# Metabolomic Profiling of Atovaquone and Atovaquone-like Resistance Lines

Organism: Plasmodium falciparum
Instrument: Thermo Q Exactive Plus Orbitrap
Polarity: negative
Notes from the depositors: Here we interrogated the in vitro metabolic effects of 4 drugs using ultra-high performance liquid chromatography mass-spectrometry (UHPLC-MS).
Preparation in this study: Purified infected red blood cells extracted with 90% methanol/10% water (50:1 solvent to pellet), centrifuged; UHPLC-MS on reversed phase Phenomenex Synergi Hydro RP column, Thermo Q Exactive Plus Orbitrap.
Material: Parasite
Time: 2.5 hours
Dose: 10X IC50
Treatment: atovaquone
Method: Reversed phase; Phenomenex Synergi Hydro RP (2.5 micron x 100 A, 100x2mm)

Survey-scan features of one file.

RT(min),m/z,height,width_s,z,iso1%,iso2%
14.89,169.051,1.6e5,10,-,-,-
14.90,137.024,6.7e5,6,1,10,-
14.90,196.025,4.5e5,6,1,8,-
14.90,168.103,4.5e5,8,1,10,-
14.90,290.198,2.7e5,8,1,15,-
14.90,240.124,2.3e5,10,-,-,-
14.90,328.250,2.0e5,10,1,18,-
14.90,191.092,1.4e5,31,-,-,-
14.90,197.082,1.3e5,18,-,-,-
14.90,126.092,1.2e5,5,-,-,-
14.90,479.178,1.1e5,5,1,29,-
14.90,144.103,9.3e4,17,-,-,-
14.91,503.959,3.8e5,5,1,11,-
14.91,142.124,3.1e5,10,-,-,-
14.91,230.176,2.6e5,9,1,16,-
14.91,282.207,1.1e5,10,-,-,-
14.91,258.207,1.1e5,9,-,-,-
14.92,261.134,2.3e5,6,-,-,-
14.92,200.129,1.7e5,12,-,-,-
14.92,272.223,1.4e5,8,-,-,-
14.92,259.167,1.1e5,11,-,-,-
14.92,240.485,1.7e5,5,-,-,-
14.93,389.556,2.1e5,6,2,26,-
14.93,523.168,1.2e5,4,-,-,-
14.94,175.036,3.2e5,16,-,-,-
14.94,202.108,3.1e5,13,-,-,-
14.94,402.011,3.0e5,6,1,10,-
14.94,203.093,2.5e5,8,-,-,-
14.94,289.010,2.1e5,5,2,22,-
14.94,230.140,2.1e5,9,-,-,-
14.94,266.153,2.0e5,8,-,-,-
14.94,399.323,1.8e5,8,1,26,-
14.94,171.102,1.7e5,17,-,-,-
14.94,199.097,1.3e5,14,-,-,-
14.94,388.541,1.1e5,5,-,-,-
14.94,125.023,1.0e5,6,-,-,-
14.94,322.003,1.0e5,5,-,-,-
14.95,133.014,6.7e5,10,-,-,-
14.95,130.944,6.4e5,25,-,-,-
14.95,129.056,5.5e5,8,1,7,-
14.95,115.921,5.4e5,36,-,-,-
14.95,189.077,4.4e5,15,1,10,-
14.95,116.929,4.2e5,8,-,-,-
14.95,154.051,3.8e5,6,-,-,-
14.95,354.984,3.7e5,5,-,-,-
14.95,141.092,3.4e5,52,-,-,-
14.95,305.045,3.0e5,16,-,-,-
14.95,362.603,2.3e5,5,2,23,-
14.95,337.035,1.7e5,5,-,-,-
14.95,137.061,1.7e5,9,-,-,-
14.95,141.056,1.4e5,10,-,-,-
14.95,142.087,1.3e5,9,-,-,-
14.95,145.051,1.2e5,21,-,-,-
14.95,308.916,9.9e4,3,-,-,-
14.95,234.090,9.2e4,9,-,-,-
14.96,396.994,3.7e5,5,-,-,-
14.96,258.099,3.5e5,6,-,-,-
14.96,585.076,2.2e5,10,-,-,-
14.96,264.994,2.2e5,5,-,-,-
14.96,191.020,1.6e5,15,-,-,-
14.96,264.906,1.6e5,5,-,-,-
14.96,353.030,1.4e5,4,-,-,-
14.96,574.875,1.4e5,6,-,-,-
14.96,278.116,1.0e5,13,-,-,-
14.97,395.102,3.8e5,12,1,21,-
14.97,354.974,3.3e5,5,-,-,-
14.97,184.986,3.3e5,9,-,-,-
14.97,595.276,3.3e5,9,-,-,-
14.97,283.925,2.2e5,6,-,-,-
14.97,264.876,1.4e5,5,-,-,-
14.97,645.014,1.3e5,6,-,-,-
14.97,233.103,1.2e5,55,-,-,-
14.98,278.967,3.5e5,7,-,-,-
14.98,747.937,3.1e5,6,-,-,-
14.98,534.197,2.4e5,7,-,-,-
14.98,299.141,1.9e5,11,-,-,-
14.98,136.964,1.2e5,11,-,-,-
14.99,118.992,4.3e5,6,-,-,-
14.99,143.071,3.6e5,10,-,-,-
14.99,176.936,3.5e5,9,-,-,-
14.99,290.948,3.4e5,6,-,-,-
14.99,362.929,2.3e5,10,-,-,-
14.99,232.119,1.8e5,9,-,-,-
14.99,205.072,1.7e5,7,-,-,-
14.99,294.962,1.2e5,6,-,-,-
14.99,264.339,9.9e4,9,-,-,-
14.99,731.942,8.9e4,4,-,-,-
15.00,241.280,6.5e5,9,-,-,-
15.00,115.076,3.4e5,6,-,-,-
15.00,314.234,3.3e5,9,1,17,-
15.00,140.072,3.0e5,7,-,-,-
15.00,571.079,1.7e5,7,-,-,-
15.00,349.890,1.4e5,9,-,-,-
15.00,583.823,1.1e5,6,-,-,-
15.00,568.858,1.1e5,8,-,-,-
15.00,304.964,1.0e5,5,-,-,-
15.00,869.960,1.0e5,5,-,-,-
15.00,289.952,9.1e4,7,-,-,-
15.01,796.871,5.8e5,6,1,14,-
15.01,387.130,4.8e5,12,1,21,-
